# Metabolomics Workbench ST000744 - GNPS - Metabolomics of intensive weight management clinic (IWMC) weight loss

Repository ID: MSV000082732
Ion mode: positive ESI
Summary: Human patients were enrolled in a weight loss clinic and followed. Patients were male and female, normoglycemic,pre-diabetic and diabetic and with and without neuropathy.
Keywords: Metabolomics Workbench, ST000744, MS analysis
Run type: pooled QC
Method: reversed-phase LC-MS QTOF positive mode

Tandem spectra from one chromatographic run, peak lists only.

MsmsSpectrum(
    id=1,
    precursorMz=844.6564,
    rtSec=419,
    data=[(184.073,12),(786.602,100)]
)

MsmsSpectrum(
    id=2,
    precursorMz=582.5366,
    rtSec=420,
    data=[(263.239,2),(283.226,4),(285.241,37),(311.257,7),(337.272,38),(339.293,4),(547.471,100),(565.485,5)]
)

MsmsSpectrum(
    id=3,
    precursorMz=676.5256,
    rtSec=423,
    data=[(184.074,3),(285.237,9),(313.274,34),(364.260,14),(392.290,8),(436.279,3),(535.514,11),(616.175,14),(616.212,4),(676.531,100)]
)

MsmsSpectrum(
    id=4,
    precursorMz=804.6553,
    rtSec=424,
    data=[(184.072,13),(746.603,100),(804.650,38)]
)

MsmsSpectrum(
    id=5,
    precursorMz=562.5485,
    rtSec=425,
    data=[(89.060,17),(133.077,6),(133.089,18),(195.123,100),(264.269,6),(363.316,46),(377.329,32),(517.465,33)]
)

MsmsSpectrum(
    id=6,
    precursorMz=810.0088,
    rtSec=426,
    data=[(124.998,2),(184.072,100),(185.074,3),(626.517,9),(626.559,2),(750.515,8),(750.575,5),(781.607,2),(784.593,4),(785.598,2)]
)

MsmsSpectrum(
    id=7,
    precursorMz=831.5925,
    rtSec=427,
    data=[(184.073,31),(534.523,8),(535.506,6),(535.545,4),(553.533,6),(648.569,6),(772.531,8),(772.634,5),(773.626,100),(813.666,7)]
)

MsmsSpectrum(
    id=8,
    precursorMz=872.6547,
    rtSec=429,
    data=[(184.072,11),(186.079,1),(577.534,1),(785.640,2),(813.578,1),(813.626,2),(814.626,24),(872.651,100)]
)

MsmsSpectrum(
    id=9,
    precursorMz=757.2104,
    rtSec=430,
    data=[(184.073,100),(185.075,9),(616.534,8)]
)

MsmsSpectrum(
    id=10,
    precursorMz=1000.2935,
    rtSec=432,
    data=[(355.073,10),(357.070,6),(371.102,10),(373.097,4),(429.089,5),(430.090,6),(431.088,4),(445.120,6),(965.245,14),(1000.293,100)]
)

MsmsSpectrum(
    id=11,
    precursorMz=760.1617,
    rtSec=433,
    data=[(125.000,3),(184.073,100),(185.076,6),(742.627,2)]
)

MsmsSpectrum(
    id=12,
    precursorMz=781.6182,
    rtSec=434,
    data=[(184.074,1),(390.301,1),(598.551,7),(612.547,1),(638.547,1),(638.585,1),(639.573,1),(640.572,14),(722.546,15),(781.609,100)]
)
